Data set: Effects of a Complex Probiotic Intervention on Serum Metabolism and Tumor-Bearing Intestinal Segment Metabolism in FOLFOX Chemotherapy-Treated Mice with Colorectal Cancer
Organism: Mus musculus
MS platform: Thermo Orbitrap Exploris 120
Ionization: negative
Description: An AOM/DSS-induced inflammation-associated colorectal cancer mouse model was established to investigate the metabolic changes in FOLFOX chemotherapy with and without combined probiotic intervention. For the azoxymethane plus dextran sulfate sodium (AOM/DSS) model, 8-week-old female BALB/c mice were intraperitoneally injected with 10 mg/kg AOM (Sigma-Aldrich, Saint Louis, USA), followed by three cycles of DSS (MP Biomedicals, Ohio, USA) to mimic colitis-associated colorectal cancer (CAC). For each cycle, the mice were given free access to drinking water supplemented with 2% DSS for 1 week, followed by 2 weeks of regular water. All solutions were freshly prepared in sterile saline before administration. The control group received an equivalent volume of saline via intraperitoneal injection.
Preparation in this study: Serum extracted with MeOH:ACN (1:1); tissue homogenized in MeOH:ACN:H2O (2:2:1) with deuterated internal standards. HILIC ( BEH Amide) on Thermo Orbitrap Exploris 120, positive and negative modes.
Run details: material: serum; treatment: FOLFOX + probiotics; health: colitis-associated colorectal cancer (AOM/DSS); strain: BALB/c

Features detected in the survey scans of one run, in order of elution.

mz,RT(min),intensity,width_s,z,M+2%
115.040,2.92,1.5e5,11,-,-
283.067,2.92,1.4e5,13,-,-
266.018,2.92,1.2e5,6,-,-
202.026,2.92,1.2e5,30,-,-
185.056,2.92,1.2e5,9,-,-
99.045,2.92,1.2e5,3,-,-
195.050,2.92,1.2e5,10,-,-
333.057,2.92,1.1e5,4,-,-
268.066,2.92,1.1e5,3,-,-
309.064,2.92,1.0e5,4,-,-
464.106,2.92,9.1e4,5,-,-
122.975,2.92,8.3e4,14,-,-
321.066,2.92,8.3e4,3,-,-
88.004,2.92,8.1e4,10,-,-
210.016,2.92,7.2e4,10,-,-
171.102,2.92,6.3e4,52,-,-
307.263,2.92,6.2e4,20,-,-
105.019,2.93,2.9e5,4,-,-
103.003,2.93,2.0e5,5,-,-
363.998,2.93,1.9e5,3,-,-
202.071,2.93,1.8e5,4,-,-
299.005,2.93,1.7e5,4,-,-
283.029,2.93,1.5e5,6,-,-
331.082,2.93,1.1e5,9,-,-
329.027,2.93,1.1e5,3,-,-
199.010,2.93,1.0e5,6,-,-
183.028,2.93,9.6e4,4,-,-
291.026,2.93,8.9e4,3,-,-
87.045,2.93,8.7e4,12,-,-
163.024,2.93,8.5e4,10,-,-
167.020,2.93,6.5e4,12,-,-
329.247,2.93,6.3e4,22,-,-
267.082,2.93,6.2e4,3,-,-
219.006,2.93,6.0e4,5,-,-
293.068,2.93,5.6e4,4,-,-
361.006,2.93,4.7e4,4,-,-
426.127,2.93,4.5e4,8,-,-
188.056,2.93,4.5e4,10,-,-
91.777,2.93,4.1e4,3,-,-
298.245,2.93,4.0e4,7,-,-
71.014,2.94,1.5e6,3,-,-
116.071,2.94,8.4e5,2,-,-
208.984,2.94,7.8e5,4,-,-
174.992,2.94,1.0e5,7,-,-
285.270,2.94,7.9e4,59,-,-
136.862,2.94,5.0e4,5,-,-
223.019,2.94,4.2e4,4,-,-
301.216,2.94,4.1e4,7,-,-
298.069,2.94,3.7e4,4,-,-
275.031,2.96,4.5e5,3,-,-
119.976,2.96,2.3e5,7,-,-
261.028,2.96,1.9e5,3,-,-
155.001,2.96,1.6e5,46,-,-
407.130,2.96,1.6e5,4,-,-
302.072,2.96,1.6e5,6,-,-
452.081,2.96,1.3e5,4,-,-
291.005,2.96,1.3e5,3,-,-
365.088,2.96,9.5e4,5,-,-
398.122,2.96,8.9e4,4,-,-
267.009,2.96,8.7e4,3,-,-
254.220,2.96,8.2e4,58,-,-
402.088,2.96,7.0e4,4,-,-
335.078,2.96,4.7e4,6,-,-
112.988,2.96,3.8e4,4,-,-
337.093,2.96,3.8e4,6,-,-
118.992,2.96,3.6e4,4,-,-
143.071,2.96,2.5e4,4,-,-
341.083,2.97,1.4e6,5,1,3
102.056,2.97,3.0e5,5,-,-
229.007,2.97,1.8e5,3,-,-
217.082,2.97,1.6e5,3,-,-
425.123,2.97,6.5e4,4,-,-
226.012,2.97,5.5e4,3,-,-
326.091,2.97,4.2e4,3,-,-
220.178,2.97,2.6e4,4,-,-
274.060,2.98,2.4e5,4,-,-
224.958,2.98,7.6e4,6,-,-
258.082,2.98,7.6e4,4,-,-
143.991,2.98,5.4e4,4,-,-
204.087,2.98,4.3e4,4,-,-
765.918,2.99,1.8e6,3,2,-
735.907,2.99,1.6e6,3,2,-
764.910,2.99,6.1e5,3,2,-
734.900,2.99,5.7e5,3,2,-
720.884,2.99,4.2e5,2,1,21
751.900,2.99,3.0e5,3,1,-
146.082,2.99,2.5e5,8,-,-
326.145,2.99,1.5e5,3,-,-
753.411,2.99,6.5e4,3,-,-
270.251,2.99,4.0e4,7,-,-
255.250,2.99,3.3e4,3,-,-
162.939,3.00,3.1e5,3,-,-
328.106,3.00,1.6e5,4,-,-
378.241,3.00,6.9e4,14,-,-
723.401,3.00,6.7e4,3,-,-
740.440,3.00,6.4e4,3,-,-
172.957,3.00,5.3e4,3,-,-
95.025,3.00,3.4e4,5,-,-
269.087,3.01,1.4e6,2,-,-
278.087,3.01,1.3e6,5,1,-
528.277,3.01,1.0e6,3,1,-
260.077,3.01,4.4e5,5,-,-
180.066,3.01,4.3e5,3,-,-
753.918,3.01,2.3e5,2,1,-
723.907,3.01,2.3e5,2,1,-
271.106,3.03,6.9e5,3,-,-
244.058,3.03,5.3e5,4,-,-
87.008,3.03,3.8e5,5,-,-
223.081,3.03,2.9e5,3,-,-
648.849,3.03,2.6e5,5,1,59
312.025,3.03,2.4e5,4,-,-
217.022,3.03,2.4e5,5,-,-
253.092,3.03,2.3e5,4,-,-
177.040,3.03,2.2e5,5,-,-
179.038,3.03,2.1e5,5,-,-
238.092,3.03,2.0e5,4,-,-
198.074,3.03,2.0e5,4,-,-
129.019,3.03,1.9e5,5,-,-
262.092,3.03,1.6e5,5,-,-
728.909,3.03,1.5e5,3,-,-
244.082,3.03,1.4e5,5,-,-
697.891,3.03,1.4e5,3,-,-
221.154,3.03,1.4e5,5,-,-
181.071,3.03,1.3e5,4,-,-
352.212,3.03,1.2e5,5,-,-
221.984,3.03,1.2e5,4,-,-
218.021,3.03,1.2e5,3,-,-
313.113,3.03,1.1e5,4,-,-
200.032,3.03,9.8e4,3,-,-
171.027,3.03,9.1e4,4,-,-
215.014,3.03,7.3e4,5,-,-
159.029,3.03,7.0e4,8,-,-
495.303,3.03,6.9e4,3,-,-
465.968,3.03,6.9e4,4,-,-
768.811,3.03,5.9e4,4,-,-
156.052,3.03,5.4e4,5,-,-
294.959,3.03,5.2e4,5,-,-
189.066,3.03,5.2e4,6,-,-
113.035,3.03,3.3e4,5,-,-
506.887,3.04,1.8e6,3,1,38
187.001,3.04,1.6e6,3,1,6
686.809,3.04,1.6e6,3,1,52
784.785,3.04,1.0e6,3,1,53
744.850,3.04,8.6e5,3,1,-
507.979,3.04,6.1e5,3,-,-
410.001,3.04,6.0e5,3,-,-
142.975,3.04,5.8e5,4,-,-
604.864,3.04,5.6e5,3,1,42
434.947,3.04,5.4e5,3,-,-
882.762,3.04,4.7e5,3,1,80
336.970,3.04,4.1e5,3,-,-
246.020,3.04,3.6e5,3,-,-
454.917,3.04,3.5e5,3,-,-
158.969,3.04,2.8e5,6,-,-
980.739,3.04,2.7e5,2,-,-
605.958,3.04,2.7e5,3,-,-
510.932,3.04,2.2e5,5,-,-
228.063,3.04,2.2e5,3,-,-
353.208,3.04,2.1e5,5,-,-
314.979,3.04,2.1e5,6,-,-
436.905,3.04,2.0e5,3,-,-
337.053,3.04,2.0e5,4,-,-
356.939,3.04,1.9e5,3,-,-
509.977,3.04,1.9e5,3,-,-
550.875,3.04,1.7e5,5,1,58
452.900,3.04,1.6e5,3,-,-
1080.707,3.04,1.6e5,2,-,-
436.944,3.04,1.6e5,3,-,-
411.999,3.04,1.4e5,3,-,-
984.716,3.04,1.3e5,3,-,-
742.775,3.04,1.3e5,5,-,-
267.090,3.04,1.2e5,3,-,-
510.883,3.04,1.2e5,3,-,-
608.909,3.04,1.2e5,3,-,-
97.977,3.04,1.1e5,3,-,-
904.721,3.04,1.1e5,2,-,-
756.761,3.04,1.1e5,3,1,-
379.225,3.04,1.0e5,3,-,-
494.955,3.04,1.0e5,5,-,-
355.918,3.04,9.5e4,3,-,-
299.001,3.04,9.3e4,6,-,-
396.979,3.04,9.3e4,5,-,-
806.745,3.04,9.0e4,3,1,-
210.087,3.04,8.6e4,3,-,-
592.829,3.04,8.3e4,3,-,-
1003.692,3.04,8.2e4,3,-,-
171.006,3.04,8.2e4,3,-,-
262.048,3.04,7.7e4,3,-,-
160.992,3.04,7.3e4,3,-,-
277.032,3.04,7.1e4,5,-,-
201.016,3.04,7.1e4,3,-,-
805.751,3.04,7.0e4,3,-,-
338.968,3.04,6.5e4,3,-,-
826.717,3.04,6.1e4,3,-,-
592.932,3.04,5.9e4,4,-,-
122.024,3.04,5.7e4,10,-,-
103.956,3.04,5.7e4,5,-,-
110.024,3.04,5.3e4,7,-,-
327.056,3.04,5.3e4,3,-,-
1024.653,3.04,5.0e4,3,-,-
